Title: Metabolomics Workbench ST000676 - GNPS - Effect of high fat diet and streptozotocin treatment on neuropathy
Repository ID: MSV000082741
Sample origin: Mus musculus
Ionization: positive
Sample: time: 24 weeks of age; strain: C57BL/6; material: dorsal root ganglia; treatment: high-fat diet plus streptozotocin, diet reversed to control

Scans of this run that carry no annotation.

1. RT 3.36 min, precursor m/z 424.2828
|Ion m/z|Relative|
|---|---|
|88.1161|5|
|140.1440|16|
|237.1461|55|
|266.1470|5|
|266.1604|8|
|270.3105|13|
|323.2271|34|
|364.2471|6|
|366.3433|5|
|383.2351|11|
|383.2777|5|
|389.3374|6|
|407.3357|11|
|424.2817|100|

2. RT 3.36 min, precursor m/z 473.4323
|Ion m/z|Relative|
|---|---|
|59.0619|21|
|88.1121|72|
|282.3161|3|
|353.2334|7|
|361.1800|6|
|413.2215|5|
|413.2488|17|
|413.2697|28|
|415.2711|3|
|455.3153|7|
|473.4318|100|

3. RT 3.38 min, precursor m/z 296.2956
|Ion m/z|Relative|
|---|---|
|121.0285|4|
|149.0233|100|
|205.0852|18|
|279.1593|19|
|296.2947|19|

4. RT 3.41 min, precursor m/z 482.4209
|Ion m/z|Relative|
|---|---|
|85.0312|4|
|127.0902|1|
|251.2308|1|
|270.3198|5|
|283.1791|4|
|400.2322|4|
|424.4080|3|
|441.2112|2|
|441.3120|15|
|464.4291|2|
|464.4626|2|
|465.3847|8|
|482.4186|100|

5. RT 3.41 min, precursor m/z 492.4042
|Ion m/z|Relative|
|---|---|
|60.0880|4|
|102.1286|95|
|149.0224|6|
|163.0122|4|
|270.3168|5|
|307.1231|5|
|363.1788|7|
|419.2378|4|
|433.2687|4|
|433.2897|5|
|474.3396|4|
|475.3073|24|
|490.8531|4|
|492.3988|100|

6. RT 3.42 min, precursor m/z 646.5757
|Ion m/z|Relative|
|---|---|
|251.0446|2|
|256.1586|4|
|256.3002|100|
|270.3150|11|
|339.2840|3|
|363.3218|10|
|376.2644|11|
|377.2617|9|
|611.3930|5|
|628.4212|2|
|646.5726|74|

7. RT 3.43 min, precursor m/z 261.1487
|Ion m/z|Relative|
|---|---|
|98.9765|100|
|99.9831|88|
|133.0861|13|
|139.9983|58|
|140.0063|13|
|141.0065|13|
|141.0358|20|
|158.9948|68|
|201.0609|24|
|226.1094|17|
|226.1847|9|
|244.1221|9|

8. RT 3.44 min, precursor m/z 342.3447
|Ion m/z|Relative|
|---|---|
|59.0631|19|
|268.2900|2|
|282.3194|5|
|284.2949|42|
|301.1416|100|
|324.3288|5|
|324.3633|11|
|325.3109|3|

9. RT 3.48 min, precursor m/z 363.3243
|Ion m/z|Relative|
|---|---|
|57.0743|1|
|139.0716|2|
|149.0251|8|
|209.1520|11|
|251.0536|2|
|251.1982|26|
|251.2195|1|
|254.2518|2|
|322.2495|2|
|328.2643|4|
|328.2885|7|
|346.2740|2|
|346.3064|4|
|363.3243|100|

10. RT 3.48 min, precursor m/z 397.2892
|Ion m/z|Relative|
|---|---|
|59.0624|27|
|71.0619|14|
|88.1142|68|
|95.0864|18|
|114.0891|13|
|114.0948|39|
|119.0248|22|
|155.0317|52|
|173.0416|100|
|256.9619|13|
|285.1726|99|
|291.2770|41|
|338.9550|22|
|379.3191|16|

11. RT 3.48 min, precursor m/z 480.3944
|Ion m/z|Relative|
|---|---|
|88.1131|33|
|89.1169|14|
|90.0979|2|
|133.0862|4|
|167.9946|15|
|239.1455|6|
|313.2852|3|
|322.2495|3|
|339.2858|5|
|375.3409|5|
|414.2807|2|
|462.2502|13|
|463.4038|40|
|480.3973|100|

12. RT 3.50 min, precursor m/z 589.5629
|Ion m/z|Relative|
|---|---|
|149.0250|16|
|150.0253|11|
|205.0858|7|
|279.1589|46|
|280.1562|9|
|306.2713|100|
|310.3407|57|
|311.3365|9|
|384.3165|10|
|554.4282|9|
|571.4278|12|
|572.3864|22|
|572.4347|12|
|589.5632|25|

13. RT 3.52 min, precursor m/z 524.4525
|Ion m/z|Relative|
|---|---|
|89.0609|3|
|133.0847|3|
|177.1105|2|
|184.0738|1|
|270.3137|1|
|283.1717|5|
|313.3072|2|
|357.3369|1|
|463.3965|2|
|507.4240|60|
|522.7730|1|
|524.4493|100|

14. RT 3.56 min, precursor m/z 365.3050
|Ion m/z|Relative|
|---|---|
|58.0717|2|
|109.1014|2|
|140.1397|2|
|149.0258|4|
|163.1113|5|
|165.1612|2|
|222.1249|3|
|241.0569|2|
|264.1251|2|
|306.3124|3|
|320.2954|8|
|323.2111|3|
|347.2976|2|
|365.3058|100|

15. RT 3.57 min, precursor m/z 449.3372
|Ion m/z|Relative|
|---|---|
|59.0634|49|
|348.2581|4|
|408.2784|14|
|449.3339|100|

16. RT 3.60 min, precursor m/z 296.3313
|Ion m/z|Relative|
|---|---|
|121.0285|3|
|149.0235|86|
|205.0854|15|
|279.1591|18|
|296.3312|100|

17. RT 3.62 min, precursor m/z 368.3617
|Ion m/z|Relative|
|---|---|
|59.0634|98|
|88.1143|6|
|293.2874|3|
|310.3075|28|
|323.3159|4|
|350.3441|4|
|350.3856|2|
|368.3669|100|

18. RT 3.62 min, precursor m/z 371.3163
|Ion m/z|Relative|
|---|---|
|59.0646|9|
|74.0992|6|
|88.1150|15|
|101.0617|13|
|111.0456|14|
|129.0555|52|
|147.0653|14|
|241.1776|11|
|259.1921|22|
|298.3077|13|
|310.3066|7|
|311.3162|53|
|353.3557|8|
|371.3136|100|

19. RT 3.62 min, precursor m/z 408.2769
|Ion m/z|Relative|
|---|---|
|57.0729|2|
|71.0877|3|
|113.1325|3|
|149.0236|100|
|167.0342|14|
|261.1483|5|
|279.1583|13|
|346.2403|4|
|348.2569|33|
|391.2833|80|
|408.2800|54|

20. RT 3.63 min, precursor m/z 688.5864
|Ion m/z|Relative|
|---|---|
|105.0700|3|
|149.0229|7|
|167.0336|3|
|279.1609|3|
|280.1628|3|
|285.1762|4|
|298.3100|100|
|298.3447|56|
|391.2861|15|
|392.2852|2|
|431.2239|9|
|549.2791|4|
|551.2855|14|
|671.3419|20|

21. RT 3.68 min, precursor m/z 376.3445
|Ion m/z|Relative|
|---|---|
|57.0750|4|
|71.0885|3|
|81.0708|2|
|83.0899|2|
|95.0874|3|
|109.1022|2|
|123.1157|2|
|179.1797|2|
|256.9588|3|
|267.2695|24|
|285.2803|4|
|341.3057|100|
|359.3194|53|
|376.3392|26|

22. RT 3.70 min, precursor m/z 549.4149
|Ion m/z|Relative|
|---|---|
|89.0612|4|
|133.0849|6|
|177.1132|4|
|270.3154|10|
|271.3207|12|
|317.1060|4|
|341.3460|2|
|406.2442|3|
|414.7627|3|
|489.2508|13|
|532.3850|2|
|540.9053|30|
|547.3336|2|
|549.4154|100|

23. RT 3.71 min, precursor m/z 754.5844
|Ion m/z|Relative|
|---|---|
|296.3328|3|
|297.3323|3|
|298.3116|6|
|298.3469|100|
|401.2240|24|
|413.2664|2|
|457.2893|57|
|458.2855|3|

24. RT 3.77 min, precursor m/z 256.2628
|Ion m/z|Relative|
|---|---|
|59.0512|2|
|69.0722|2|
|83.0879|2|
|84.0823|3|
|85.0428|2|
|105.0373|4|
|127.0850|4|
|154.9753|3|
|163.0744|8|
|214.1534|2|
|238.2592|3|
|239.1325|8|
|239.1524|10|
|256.2654|100|

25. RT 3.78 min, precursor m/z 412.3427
|Ion m/z|Relative|
|---|---|
|109.1043|2|
|123.1190|2|
|151.1513|2|
|325.3270|3|
|328.2782|3|
|377.3449|5|
|377.3697|2|
|395.3879|100|
|412.3400|48|

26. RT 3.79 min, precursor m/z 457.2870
|Ion m/z|Relative|
|---|---|
|289.0977|14|
|345.1586|31|
|397.2873|3|
|399.9524|2|
|401.2233|99|
|457.2857|100|

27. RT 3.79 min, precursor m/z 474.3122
|Ion m/z|Relative|
|---|---|
|289.1003|5|
|345.1627|15|
|401.2238|74|
|457.2867|100|
|474.3140|10|

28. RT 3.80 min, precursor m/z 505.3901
|Ion m/z|Relative|
|---|---|
|89.0605|6|
|133.0851|9|
|177.1113|9|
|177.1198|2|
|221.1384|7|
|341.3327|7|
|362.2233|7|
|459.2683|3|
|488.2645|2|
|488.3562|8|
|495.2913|4|
|496.8730|53|
|503.2876|9|
|505.3897|100|

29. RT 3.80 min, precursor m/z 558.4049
|Ion m/z|Relative|
|---|---|
|59.0651|1|
|101.1048|2|
|102.1273|18|
|358.3041|1|
|438.3138|13|
|457.2833|4|
|457.2959|1|
|462.9933|4|
|475.0164|3|
|523.4402|2|
|541.4122|8|
|558.4125|100|

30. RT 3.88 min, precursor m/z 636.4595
|Ion m/z|Relative|
|---|---|
|301.1424|100|
|358.3173|17|
|636.4670|16|

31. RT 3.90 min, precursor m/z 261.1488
|Ion m/z|Relative|
|---|---|
|59.0627|10|
|98.9764|100|
|99.9806|17|
|139.9982|16|
|141.0055|53|
|141.0525|8|
|158.9930|28|
|159.0020|9|
|159.0302|48|
|159.9979|44|
|201.0632|22|
|243.1548|26|
|244.1429|13|
|244.1854|13|

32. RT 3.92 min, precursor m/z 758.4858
|Ion m/z|Relative|
|---|---|
|59.0617|3|
|184.0725|8|
|367.2554|5|
|368.3515|2|
|368.3604|2|
|368.3869|5|
|413.2564|2|
|475.3825|1|
|493.1293|1|
|696.2433|2|
|740.4864|2|
|741.4229|19|
|741.5737|4|
|758.4871|100|

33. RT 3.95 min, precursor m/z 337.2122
|Ion m/z|Relative|
|---|---|
|55.0555|2|
|59.0637|100|
|69.0721|3|
|95.0858|5|
|142.1315|3|
|147.1171|3|
|184.1762|2|
|220.2130|2|
|279.0993|6|
|302.2946|15|
|319.2244|2|
|319.3107|2|
|320.3013|48|
|337.2135|60|

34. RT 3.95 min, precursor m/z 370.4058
|Ion m/z|Relative|
|---|---|
|59.0628|2|
|111.1160|1|
|114.0923|1|
|252.2738|3|
|268.2998|2|
|310.2143|2|
|310.3084|5|
|325.3208|5|
|325.3383|2|
|335.3042|2|
|352.3509|1|
|352.3915|22|
|353.3420|12|
|370.4025|100|

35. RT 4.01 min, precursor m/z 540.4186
|Ion m/z|Relative|
|---|---|
|149.1010|4|
|165.0921|9|
|189.0928|5|
|191.1078|21|
|209.1081|4|
|235.0999|9|
|253.1087|27|
|271.1114|4|
|284.3289|42|
|482.4659|8|
|487.3718|4|
|505.3866|5|
|523.3976|47|
|540.4262|100|

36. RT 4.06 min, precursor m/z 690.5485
|Ion m/z|Relative|
|---|---|
|284.3317|100|
|285.3340|32|
|286.3354|7|
|287.3397|3|
|407.3755|2|
|575.5022|15|
|673.4691|3|
|673.4993|2|

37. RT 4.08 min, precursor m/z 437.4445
|Ion m/z|Relative|
|---|---|
|58.0673|2|
|88.1107|1|
|140.1423|5|
|149.0225|3|
|167.0341|3|
|217.0524|3|
|261.0458|4|
|284.3333|4|
|324.3244|14|
|350.3449|1|
|364.3587|2|
|377.1266|15|
|392.2763|2|
|437.4444|100|

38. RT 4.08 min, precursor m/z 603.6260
|Ion m/z|Relative|
|---|---|
|284.3315|100|
|285.3323|3|
|603.6313|40|

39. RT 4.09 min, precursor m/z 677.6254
|Ion m/z|Relative|
|---|---|
|284.3317|52|
|285.3327|100|
|286.3382|56|
|287.3427|14|
|354.4069|3|
|677.6180|71|

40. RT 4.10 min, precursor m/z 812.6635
|Ion m/z|Relative|
|---|---|
|184.0749|1|
|284.3304|69|
|529.3353|2|
|627.5345|3|
|812.6622|100|

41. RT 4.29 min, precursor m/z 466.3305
|Ion m/z|Relative|
|---|---|
|59.0625|82|
|69.0757|8|
|74.0970|17|
|109.0992|10|
|164.1102|9|
|203.1531|10|
|284.3282|22|
|294.3200|19|
|406.2291|11|
|425.2986|15|
|431.3893|53|
|439.3481|12|
|448.4073|35|
|449.3891|100|

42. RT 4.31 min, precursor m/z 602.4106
|Ion m/z|Relative|
|---|---|
|104.1044|7|
|245.1137|5|
|284.3298|52|
|324.3210|15|
|324.3614|79|
|397.3696|10|
|411.3485|14|
|413.2631|13|
|455.3530|19|
|543.3457|100|
|567.4271|5|
|567.4551|19|
|585.4222|15|
|585.4836|8|

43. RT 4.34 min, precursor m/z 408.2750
|Ion m/z|Relative|
|---|---|
|71.0874|4|
|113.1329|3|
|149.0233|100|
|167.0337|13|
|261.1518|4|
|279.1583|9|
|391.2827|62|

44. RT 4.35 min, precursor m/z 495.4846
|Ion m/z|Relative|
|---|---|
|208.1692|1|
|270.3145|1|
|301.1503|1|
|308.3282|1|
|413.2662|19|
|434.4774|2|
|437.4175|1|
|460.4555|2|
|477.2380|1|
|477.3278|1|
|477.4788|23|
|478.4614|7|
|493.8896|1|
|495.4846|100|

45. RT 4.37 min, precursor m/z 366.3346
|Ion m/z|Relative|
|---|---|
|88.1134|100|
|110.0595|2|
|279.0898|2|
|296.3345|3|
|348.3264|6|
|366.3374|33|

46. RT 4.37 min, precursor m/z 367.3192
|Ion m/z|Relative|
|---|---|
|88.0748|2|
|88.1130|100|
|89.1166|37|
|111.0610|3|
|279.0913|4|
|280.0962|3|
|297.3387|2|
|322.2910|4|
|322.3190|7|
|324.3261|2|
|339.3363|4|
|349.3282|12|
|349.3519|6|

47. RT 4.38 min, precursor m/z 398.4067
|Ion m/z|Relative|
|---|---|
|59.0626|20|
|59.0715|7|
|88.1123|17|
|155.0328|18|
|285.1786|7|
|312.3286|10|
|338.3364|25|
|340.3574|51|
|342.3795|10|
|380.3792|18|
|380.4278|6|
|381.3307|8|
|381.3786|71|
|398.4077|100|

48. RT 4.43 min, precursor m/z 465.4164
|Ion m/z|Relative|
|---|---|
|59.0637|41|
|74.0985|100|
|149.0591|24|
|301.1404|70|
|348.3288|90|
|376.2840|87|
|412.2584|46|
|412.2759|24|
|424.2592|82|
|424.3171|24|
|430.2541|48|
|447.3596|34|
|447.4181|42|
|448.4212|68|

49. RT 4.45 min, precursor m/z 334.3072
|Ion m/z|Relative|
|---|---|
|73.0712|1|
|124.1134|2|
|299.1534|1|
|299.1900|1|
|316.2236|1|
|334.3051|100|

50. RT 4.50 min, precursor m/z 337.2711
|Ion m/z|Relative|
|---|---|
|59.0640|61|
|121.1038|7|
|123.1197|9|
|135.1186|9|
|153.1233|8|
|184.1610|14|
|193.1978|9|
|226.2206|8|
|247.2372|16|
|261.2570|11|
|280.2982|8|
|303.3059|61|
|320.3182|9|
|321.3143|100|

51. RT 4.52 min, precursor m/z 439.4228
|Ion m/z|Relative|
|---|---|
|60.0471|5|
|102.0930|100|
|102.1301|7|
|321.3062|3|
|321.3276|2|
|338.3427|44|
|352.3549|4|
|379.2887|2|
|439.4260|90|

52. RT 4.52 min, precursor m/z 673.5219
|Ion m/z|Relative|
|---|---|
|123.1173|1|
|184.0734|27|
|301.2850|1|
|335.1384|1|
|336.1236|1|
|336.1352|1|
|336.2426|1|
|336.3247|11|
|338.3433|7|
|602.5273|4|
|655.5098|2|
|656.5148|1|
|656.5726|3|
|673.5262|100|

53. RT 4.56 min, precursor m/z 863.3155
|Ion m/z|Relative|
|---|---|
|357.3141|40|
|361.2789|8|
|362.2744|11|
|363.2780|10|
|386.2711|12|
|387.2864|8|
|388.2831|7|
|391.2829|7|
|473.3082|15|
|525.9784|84|
|694.6486|100|
|695.1497|20|
|846.5287|32|
|863.3093|66|

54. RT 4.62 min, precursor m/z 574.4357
|Ion m/z|Relative|
|---|---|
|60.0829|1|
|101.1070|1|
|102.1291|36|
|149.0256|2|
|205.0858|1|
|279.1606|4|
|305.1332|1|
|361.1913|5|
|417.2534|5|
|473.3161|16|
|574.4373|100|

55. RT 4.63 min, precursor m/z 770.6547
|Ion m/z|Relative|
|---|---|
|296.3250|2|
|297.3344|3|
|298.3040|2|
|298.3449|39|
|361.1892|6|
|417.2571|9|
|418.2579|2|
|419.2720|1|
|473.3186|19|
|474.3185|9|
|475.3216|10|
|491.3387|4|
|492.3532|3|
|770.6525|100|

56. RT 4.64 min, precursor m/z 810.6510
|Ion m/z|Relative|
|---|---|
|338.3768|4|
|361.1912|15|
|417.2557|30|
|473.3162|100|
|810.6495|41|

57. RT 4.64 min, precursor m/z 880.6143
|Ion m/z|Relative|
|---|---|
|361.1903|4|
|417.2556|13|
|473.3170|100|
|490.3447|22|
|695.4963|41|
|880.6154|9|

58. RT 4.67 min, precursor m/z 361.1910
|Ion m/z|Relative|
|---|---|
|57.0720|2|
|135.0796|2|
|155.0239|3|
|164.0828|3|
|203.1745|2|
|249.0698|42|
|301.0498|2|
|301.1415|8|
|305.1315|32|
|320.3468|3|
|344.3071|2|
|361.1917|100|

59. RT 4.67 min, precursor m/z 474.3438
|Ion m/z|Relative|
|---|---|
|249.0669|17|
|250.0691|13|
|305.1306|23|
|306.1335|30|
|361.1938|40|
|362.1966|100|
|417.2544|11|
|418.2594|71|

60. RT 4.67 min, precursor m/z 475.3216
|Ion m/z|Relative|
|---|---|
|249.0673|5|
|250.0694|7|
|251.0706|2|
|305.1191|1|
|305.1286|2|
|306.1311|11|
|307.1374|10|
|361.1983|6|
|362.1986|27|
|363.1999|41|
|418.2598|10|
|419.2601|34|
|475.3221|100|
